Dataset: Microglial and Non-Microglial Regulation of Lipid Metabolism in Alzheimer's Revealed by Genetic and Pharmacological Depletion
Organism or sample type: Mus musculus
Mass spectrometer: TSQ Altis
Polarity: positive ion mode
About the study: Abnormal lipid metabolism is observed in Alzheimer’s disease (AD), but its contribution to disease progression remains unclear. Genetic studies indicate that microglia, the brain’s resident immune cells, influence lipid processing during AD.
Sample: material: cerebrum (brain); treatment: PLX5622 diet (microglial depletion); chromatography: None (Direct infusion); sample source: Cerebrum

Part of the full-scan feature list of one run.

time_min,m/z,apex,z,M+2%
0.88,851.6,4.5e5,-,-
0.88,915.8,3.9e5,-,-
0.88,969.7,2.7e5,-,-
0.88,986.5,2.5e5,-,-
0.88,956.3,2.4e5,-,-
0.88,910.7,1.9e5,-,-
0.90,824.4,6.5e5,-,-
0.90,895.0,2.6e5,-,-
0.90,926.7,2.5e5,-,-
0.90,685.0,2.4e5,-,-
0.90,882.8,2.3e5,-,-
0.90,880.0,2.2e5,-,-
0.90,994.5,2.1e5,-,-
0.90,939.0,2.1e5,-,-
0.90,956.7,2.0e5,-,-
0.91,908.6,2.9e5,-,-
0.91,610.2,2.4e5,-,-
0.91,934.8,2.3e5,-,-
0.91,998.6,2.3e5,-,-
0.91,996.0,2.2e5,-,-
0.91,881.0,2.2e5,-,-
0.91,714.8,2.2e5,-,-
0.91,923.7,2.0e5,-,-
0.92,621.2,5.0e5,-,-
0.92,913.5,3.7e5,-,-
0.92,871.2,2.9e5,-,-
0.92,927.5,2.4e5,-,-
0.92,606.7,2.4e5,-,-
0.92,616.2,2.1e5,-,-
0.92,936.9,2.0e5,-,-
0.92,611.7,2.0e5,-,-
0.92,963.2,2.0e5,-,-
0.92,860.0,1.9e5,-,-
0.92,863.8,1.7e5,-,-
0.92,957.2,1.7e5,-,-
0.92,665.8,1.6e5,-,-
0.94,687.8,2.9e5,-,-
0.94,906.0,2.8e5,-,-
0.94,925.6,2.6e5,-,-
0.94,978.1,2.0e5,-,-
0.94,975.2,1.9e5,-,-
0.95,611.4,3.5e5,-,-
0.95,655.0,2.8e5,-,-
0.95,646.2,2.5e5,-,-
0.95,999.4,2.4e5,-,-
0.95,933.3,2.3e5,-,-
0.95,959.2,2.0e5,-,-
0.96,688.7,3.9e5,-,-
0.96,943.1,2.4e5,-,-
0.96,997.5,2.3e5,-,-
0.96,872.1,2.3e5,-,-
0.96,982.0,1.9e5,-,-
0.98,989.0,3.2e5,-,-
0.98,910.7,2.9e5,-,-
0.98,991.6,2.7e5,-,-
0.98,974.0,1.9e5,-,-
0.99,710.5,1.5e6,-,-
0.99,623.3,4.1e5,-,-
0.99,894.6,3.4e5,-,-
0.99,931.9,2.2e5,-,-
0.99,979.3,2.0e5,-,-
0.99,639.9,1.9e5,-,-
0.99,636.0,1.9e5,-,-
1.00,638.1,4.2e5,-,-
1.00,904.9,2.3e5,-,-
1.00,995.2,1.8e5,-,-
1.02,602.3,4.2e5,-,-
1.02,961.0,2.3e5,-,-
1.03,904.3,3.0e5,-,-
1.03,603.7,3.0e5,-,-
1.03,628.4,2.5e5,-,-
1.03,967.4,2.5e5,-,-
1.03,874.2,2.4e5,-,-
1.03,983.9,2.1e5,-,-
1.03,954.1,2.0e5,-,-
1.04,846.6,9.3e5,-,-
1.04,733.0,4.2e5,-,-
1.04,990.9,3.2e5,-,-
1.04,601.7,2.5e5,-,-
1.04,931.0,2.3e5,-,-
1.04,600.9,2.1e5,-,-
1.04,908.2,2.1e5,-,-
1.04,998.6,2.0e5,-,-
1.04,978.4,2.0e5,-,-
1.06,876.3,3.7e5,-,-
1.06,689.7,2.4e5,-,-
1.06,951.4,2.2e5,1,-
1.06,869.2,2.2e5,-,-
1.06,619.9,2.2e5,-,-
1.07,678.8,3.1e5,-,-
1.07,606.7,2.8e5,-,-
1.07,670.4,2.6e5,-,-
1.07,966.7,2.3e5,-,-
1.07,986.9,2.1e5,-,-
1.07,980.3,2.0e5,-,-
1.07,867.2,1.9e5,-,-
1.07,891.0,1.8e5,-,-
1.07,642.7,1.7e5,-,-
1.07,888.2,1.2e5,-,-
1.08,826.6,4.5e5,-,-
